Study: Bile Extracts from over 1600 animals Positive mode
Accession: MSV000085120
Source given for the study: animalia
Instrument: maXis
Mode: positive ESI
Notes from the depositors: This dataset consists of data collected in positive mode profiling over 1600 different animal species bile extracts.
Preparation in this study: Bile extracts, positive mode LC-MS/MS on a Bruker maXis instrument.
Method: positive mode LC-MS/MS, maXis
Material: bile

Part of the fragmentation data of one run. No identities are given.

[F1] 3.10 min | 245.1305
217.1285   137
195.1089   150
172.1144   145
170.1171   111
154.0729   1000
153.0627   102
120.0780   728
114.0667   161
98.0593   130
98.0497   114

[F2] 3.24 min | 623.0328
623.0321   949
558.0168   354
540.0056   1000
477.9886   432
475.9930   232
455.9882   213
415.9743   146
413.9774   162
393.9703   239
331.9525   150

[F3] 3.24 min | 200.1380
184.0747   50
181.1309   123
179.0734   56
177.0226   51
152.1078   51
139.0891   52
120.0437   49
115.0697   83
114.0642   1000
99.0368   84

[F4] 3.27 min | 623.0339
623.0328   940
558.0162   342
541.0043   135
540.0060   1000
477.9888   396
475.9924   268
455.9889   195
415.9698   151
413.9752   171
393.9673   279

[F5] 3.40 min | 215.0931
208.9933   213
165.0011   131
153.0047   201
146.9974   111
134.9946   344
123.1161   139
116.9837   409
109.0982   277
98.9738   1000
95.0796   128

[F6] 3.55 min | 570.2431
570.2432   1000
552.2325   129
254.1544   128
214.1157   184
187.1019   174
184.0709   233
183.1462   154
147.1129   136
129.0976   188
115.0830   156

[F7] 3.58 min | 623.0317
623.0330   933
558.0177   303
541.0098   136
540.0060   1000
477.9887   407
475.9964   245
455.9882   206
413.9753   144
393.9706   206
331.9565   132

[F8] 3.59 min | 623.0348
623.0312   936
558.0166   267
541.0069   115
540.0054   1000
477.9878   372
475.9960   223
455.9899   194
415.9733   118
413.9792   107
393.9700   225

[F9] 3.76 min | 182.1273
182.1268   360
153.0903   28
152.0844   31
140.0782   142
139.0730   1000
138.0665   80
126.0632   187
125.0507   46
124.0486   854
112.1080   78

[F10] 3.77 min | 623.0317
623.0309   967
558.0139   338
540.0052   1000
477.9889   434
475.9946   248
455.9869   185
415.9721   150
413.9734   140
393.9690   203
331.9533   126

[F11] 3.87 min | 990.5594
517.3019   276
516.2968   865
500.2895   105
499.2904   287
498.2882   1000
481.2773   250
480.2761   770
464.2682   111
463.2676   244
462.2656   885

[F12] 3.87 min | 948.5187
516.2983   67
499.2889   43
498.2849   145
481.2780   89
480.2757   337
464.2680   81
463.2690   338
462.2657   1000
338.2582   54
337.2509   201

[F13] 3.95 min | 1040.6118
1032.5991   451
1031.5914   768
538.2817   611
517.3000   253
516.2974   721
499.2905   321
498.2881   1000
480.2754   789
463.2700   254
462.2668   801

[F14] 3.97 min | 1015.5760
517.3024   238
516.2988   716
500.2888   88
499.2900   244
498.2880   1000
481.2829   265
480.2777   827
464.2674   132
463.2715   262
462.2656   937

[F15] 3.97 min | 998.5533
516.2969   63
499.2926   48
498.2878   159
481.2858   79
480.2760   318
464.2656   84
463.2682   312
462.2652   1000
338.2549   45
337.2508   202

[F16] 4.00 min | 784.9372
539.2841   272
538.2798   1000
520.2700   240
498.2877   241
481.2822   111
480.2753   383
464.2703   104
463.2674   261
462.2661   969
337.2523   193

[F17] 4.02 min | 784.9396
539.2792   314
538.2783   1000
520.2691   245
502.2593   136
498.2859   241
481.2787   133
480.2757   396
463.2692   290
462.2673   993
337.2510   158

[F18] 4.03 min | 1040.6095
1033.5940   246
1032.5974   506
1031.5935   794
538.2812   684
516.2979   757
499.2932   335
498.2864   1000
480.2768   758
463.2659   276
462.2669   865

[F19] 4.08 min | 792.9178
554.2417   63
538.2761   156
500.2132   109
498.2847   161
481.2831   93
480.2762   310
464.2719   117
463.2679   299
462.2647   1000
337.2516   171

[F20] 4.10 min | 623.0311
623.0322   971
558.0184   352
540.0052   1000
477.9895   392
475.9920   214
455.9881   217
415.9727   149
413.9761   148
393.9700   249
331.9535   136

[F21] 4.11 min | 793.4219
551.2831   100
538.2810   305
500.2149   131
498.2917   198
481.2811   136
480.2755   373
464.2673   74
463.2667   374
462.2649   1000
337.2505   271

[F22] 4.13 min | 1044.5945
538.2815   203
516.2985   129
499.2902   86
498.2866   286
481.2794   136
480.2769   425
464.2697   87
463.2693   293
462.2658   1000
337.2516   154

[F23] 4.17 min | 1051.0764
1032.5963   277
1031.5950   444
538.2788   735
517.2991   233
516.2972   733
499.2912   365
498.2876   1000
480.2756   914
463.2676   271
462.2667   873

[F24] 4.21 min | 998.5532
516.2985   46
499.2914   39
498.2875   130
481.2808   83
480.2769   280
464.2660   90
463.2690   296
462.2670   1000
338.2558   57
337.2518   190

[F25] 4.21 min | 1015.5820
517.2972   196
516.2984   690
499.2894   271
498.2885   967
481.2798   228
480.2765   880
464.2690   137
463.2736   279
462.2664   1000
337.2527   123

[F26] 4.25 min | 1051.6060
536.3240   309
483.2770   876
476.2784   333
474.2671   409
465.2664   1000
462.2679   428
461.2714   313
456.3687   461
403.3195   962
385.3081   918

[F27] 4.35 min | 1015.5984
522.2861   86
500.3024   193
498.2885   101
482.2915   221
480.2772   160
466.2825   80
465.2852   267
464.2809   1000
463.2690   104
462.2659   352

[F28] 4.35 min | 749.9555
501.3033   44
500.3020   149
483.2963   54
482.2933   171
466.2817   96
465.2856   304
464.2812   1000
339.2664   46

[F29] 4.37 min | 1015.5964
522.2859   112
500.3021   249
498.2874   91
482.2928   243
480.2780   145
466.2818   89
465.2853   312
464.2802   1000
463.2672   106
462.2661   344

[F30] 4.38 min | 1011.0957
999.6071   155
523.2881   129
522.2845   421
501.3056   276
500.3028   924
483.2953   163
482.2923   507
465.2850   293
464.2807   1000
462.2654   121
